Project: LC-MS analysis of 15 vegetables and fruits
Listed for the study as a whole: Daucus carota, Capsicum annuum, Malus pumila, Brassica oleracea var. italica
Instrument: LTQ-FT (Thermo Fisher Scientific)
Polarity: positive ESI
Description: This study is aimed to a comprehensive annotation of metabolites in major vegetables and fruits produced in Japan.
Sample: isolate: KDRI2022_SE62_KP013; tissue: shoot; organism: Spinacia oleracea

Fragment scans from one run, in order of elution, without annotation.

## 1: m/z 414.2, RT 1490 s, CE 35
120.8 2
131.9 100
283.0 7
396.2 3

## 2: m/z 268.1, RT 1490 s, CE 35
135.9 70
136.9 100

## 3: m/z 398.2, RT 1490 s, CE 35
132.0 100
149.9 4
213.2 4
266.8 3
283.0 3
380.2 4

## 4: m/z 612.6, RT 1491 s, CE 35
211.0 4
266.2 6
341.3 6
342.2 6
355.1 57
404.1 5
430.3 6
437.0 5
447.1 5
450.1 5
465.6 4
466.4 7
478.3 5
480.3 19
481.1 31
482.2 5
483.3 9
484.2 100
497.5 5
524.4 6
532.0 4
550.1 39
581.1 17
584.8 12
594.1 82
595.2 65
602.8 5
604.5 4

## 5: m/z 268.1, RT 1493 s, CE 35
135.9 74
136.9 100

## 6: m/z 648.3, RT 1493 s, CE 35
230.9 3
245.1 2
255.1 25
269.1 3
287.0 3
307.0 5
309.0 9
314.5 6
319.0 3
325.0 100
326.9 22
337.2 4
342.9 11
347.1 3
364.3 11
364.9 30
396.3 2
402.5 2
403.2 3
481.0 4
499.1 8
515.3 2
516.7 14
541.3 2
559.0 5
630.5 6

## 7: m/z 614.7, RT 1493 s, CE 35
258.4 11
337.4 8
348.4 8
353.0 11
355.2 32
356.1 32
357.3 12
408.3 7
422.4 8
450.3 12
452.2 10
456.0 13
459.8 15
466.3 8
477.6 14
481.1 14
483.7 26
485.1 100
486.3 64
499.4 12
516.3 8
551.4 44
552.1 23
583.3 7
596.0 43
597.2 29
598.5 16
605.4 25

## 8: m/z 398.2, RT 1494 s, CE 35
131.9 100
150.0 5
213.1 4
267.0 4
269.0 3
380.4 3
389.9 3

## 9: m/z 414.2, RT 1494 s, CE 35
128.9 3
131.9 100
282.8 8
391.9 2
396.1 3
397.3 7
405.3 5

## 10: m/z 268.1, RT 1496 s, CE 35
135.9 76
136.9 100

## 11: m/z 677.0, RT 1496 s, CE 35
229.7 10
312.2 15
387.0 9
389.7 11
397.8 10
404.3 9
409.1 15
430.1 19
434.2 10
440.3 17
479.4 18
514.3 14
539.2 71
542.2 15
547.1 17
548.3 100
552.3 9
579.5 22
580.4 14
587.1 12
603.8 13
613.5 16
620.5 9
622.4 54
641.2 43
658.4 10
659.1 40
667.6 20

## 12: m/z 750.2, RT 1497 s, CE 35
293.1 10
337.6 15
338.2 19
387.1 58
418.3 10
419.2 33
500.7 11
503.3 12
522.2 26
532.3 18
548.2 26
549.5 15
554.9 57
567.3 26
601.1 31
609.5 40
619.0 51
621.4 58
627.8 26
630.3 21
636.0 100
645.1 32
652.4 43
684.2 39
688.2 23
706.0 62
712.5 85
739.4 29

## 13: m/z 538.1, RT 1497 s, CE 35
231.1 7
306.1 10
317.1 5
334.0 100
409.0 81
519.6 2
520.2 12

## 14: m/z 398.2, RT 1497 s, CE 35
131.9 100
150.0 3
213.0 4
266.4 2
380.2 3

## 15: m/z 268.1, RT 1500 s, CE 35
135.9 100

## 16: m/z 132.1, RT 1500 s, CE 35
85.8 100

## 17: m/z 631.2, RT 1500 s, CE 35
268.1 80
317.2 3
364.1 100
377.0 3
386.3 2
416.4 6
444.2 5
446.3 4
484.6 7
493.6 5
501.2 5
511.4 10
514.3 2
516.3 11
516.9 4
565.3 3
567.5 3
571.2 4
584.3 4
586.3 2
587.4 3
595.3 3
611.5 3
612.4 10
613.3 22
614.3 13
621.4 5
622.8 5

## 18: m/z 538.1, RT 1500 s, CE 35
231.0 7
306.1 13
317.2 4
334.0 100
409.1 70
520.2 11

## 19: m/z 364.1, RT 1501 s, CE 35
135.0 3
151.9 100

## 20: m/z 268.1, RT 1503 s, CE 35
135.9 100

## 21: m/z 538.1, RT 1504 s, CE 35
231.0 7
306.0 11
317.0 5
334.0 100
409.1 69
520.2 13

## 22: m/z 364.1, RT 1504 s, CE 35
135.0 3
151.9 100

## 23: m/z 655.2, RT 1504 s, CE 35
241.2 2
355.0 7
376.1 26
409.1 2
433.1 3
451.1 26
505.2 9
526.1 100
562.1 6
580.2 47
637.2 7

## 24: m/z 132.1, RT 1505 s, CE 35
85.9 100

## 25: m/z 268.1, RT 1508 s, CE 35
135.9 100

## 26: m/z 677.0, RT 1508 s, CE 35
231.0 20
409.0 29
410.3 27
445.9 25
494.9 16
524.5 13
529.2 29
539.2 16
544.1 23
545.2 15
548.2 99
560.3 14
591.1 33
595.1 53
598.4 13
603.5 28
619.2 28
620.3 24
624.3 48
632.6 23
640.4 24
641.1 53
651.6 43
654.1 15
657.2 22
658.5 100
659.3 63
668.0 68

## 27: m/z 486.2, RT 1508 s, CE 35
203.0 12
213.0 11
226.3 8
244.2 13
283.1 6
284.1 22
307.6 8
318.3 11
319.0 7
324.5 6
337.1 99
339.2 8
357.3 25
371.2 9
383.4 5
415.1 7
427.0 16
440.5 7
444.9 7
447.5 35
448.3 6
452.9 6
461.4 8
466.7 26
468.4 100
469.4 7
476.7 19
477.7 6

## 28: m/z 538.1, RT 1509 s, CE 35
231.0 5
232.0 5
306.0 7
307.0 9
317.1 4
318.1 4
334.0 56
335.0 100
409.1 34
410.1 74
464.4 3
496.1 2
520.7 4
521.3 17
522.1 2

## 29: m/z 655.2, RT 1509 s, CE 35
231.1 3
279.9 2
340.1 3
355.0 5
376.1 18
409.1 4
423.0 4
433.0 2
451.1 23
487.1 2
505.1 7
508.2 2
517.0 2
526.2 100
562.0 3
580.2 47
637.2 7

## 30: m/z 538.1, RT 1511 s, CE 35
229.2 3
231.0 6
232.0 6
306.0 11
307.0 14
317.0 4
318.1 6
334.0 64
335.0 100
393.3 2
409.0 37
410.0 98
464.2 3
521.1 19

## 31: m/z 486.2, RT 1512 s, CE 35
202.1 2
236.1 2
244.1 5
308.2 3
319.2 5
337.2 22
357.0 6
371.3 3
373.2 3
387.1 3
388.5 5
392.8 3
394.0 4
407.6 3
422.0 4
440.1 2
442.8 3
450.3 3
456.9 6
466.2 3
468.3 100
471.0 7
477.1 6

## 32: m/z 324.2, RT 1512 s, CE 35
212.1 3
268.1 100

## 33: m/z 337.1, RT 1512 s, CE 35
116.9 3
140.9 3
142.9 6
161.0 16
185.1 2
186.9 3
203.0 16
215.0 10
233.0 18
245.0 3
283.1 3
301.1 6
319.0 100
327.9 2
328.7 3

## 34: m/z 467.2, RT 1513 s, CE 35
229.0 2
239.1 3
264.1 3
296.1 2
353.0 3
364.1 16
374.1 2
392.2 100
449.3 10

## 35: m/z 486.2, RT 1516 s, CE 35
337.1 4
357.2 3
463.0 2
468.3 100

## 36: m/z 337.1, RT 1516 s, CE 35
116.9 2
143.0 10
159.0 2
160.9 14
184.9 4
203.1 17
215.0 11
233.0 19
245.0 3
250.9 2
283.1 3
301.0 8
319.1 100

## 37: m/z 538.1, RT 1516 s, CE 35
229.1 3
231.0 7
232.1 4
305.9 6
307.0 8
317.1 4
318.1 4
334.0 55
335.0 100
409.1 33
410.1 91
521.1 21

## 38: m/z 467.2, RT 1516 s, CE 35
239.0 7
364.2 16
374.2 2
392.1 100
449.2 14

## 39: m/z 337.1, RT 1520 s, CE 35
116.9 2
143.0 10
160.9 12
171.0 3
185.0 3
187.0 2
203.1 17
215.0 12
227.0 2
233.0 20
245.1 2
251.0 3
283.1 4
301.0 8
319.1 100

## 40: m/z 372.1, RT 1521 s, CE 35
209.2 3
210.1 3
319.2 6
337.1 100
354.1 9
354.9 15
363.2 4

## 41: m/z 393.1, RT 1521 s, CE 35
142.9 34
149.0 25
195.1 17
218.9 16
247.1 24
260.9 20
262.0 41
263.0 26
270.5 18
276.1 23
284.3 28
301.2 24
310.5 21
336.7 20
347.0 55
349.8 45
356.3 26
358.1 33
362.7 24
364.2 83
365.1 36
374.3 42
375.1 94
376.5 33
380.4 46
381.3 17
383.6 100
384.2 34

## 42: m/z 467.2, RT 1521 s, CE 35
229.0 3
239.1 5
296.1 2
364.2 18
374.2 4
392.2 100
449.2 12

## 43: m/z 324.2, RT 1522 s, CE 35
212.1 3
268.1 100
315.1 3

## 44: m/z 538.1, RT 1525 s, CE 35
231.0 7
306.0 11
317.1 5
334.0 100
409.0 68
520.1 11

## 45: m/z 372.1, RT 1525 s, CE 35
123.9 4
161.0 3
208.9 2
210.0 3
319.2 6
328.2 3
337.0 100
354.3 11
355.0 15
356.0 2
362.7 5

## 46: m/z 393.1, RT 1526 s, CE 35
148.8 8
150.1 8
175.1 18
260.8 8
262.0 16
264.0 8
270.3 12
287.2 8
289.1 12
327.7 10
328.3 9
343.6 6
347.1 27
358.1 15
359.7 19
361.3 7
363.1 14
364.4 17
365.2 10
370.6 14
375.1 56
376.0 7
376.9 12
379.5 9
381.2 7
383.4 19
384.2 100
387.1 17

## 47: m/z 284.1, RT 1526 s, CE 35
151.9 100
168.9 3

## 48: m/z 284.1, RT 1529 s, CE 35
151.9 100

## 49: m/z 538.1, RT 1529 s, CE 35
231.0 6
305.9 11
317.0 5
334.0 100
409.0 66
520.2 13

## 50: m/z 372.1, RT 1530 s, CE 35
124.0 3
209.1 2
210.1 5
284.0 2
318.9 7
337.1 100
354.2 5
355.0 16
362.7 3
363.6 3

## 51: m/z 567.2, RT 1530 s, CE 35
213.1 5
284.0 100
337.0 3
355.3 4
367.1 9
368.3 3
434.3 15
463.0 3
476.1 5
477.4 2
491.2 2
530.4 2
537.6 7
541.9 2
548.2 4
549.3 10
550.4 3
557.4 4
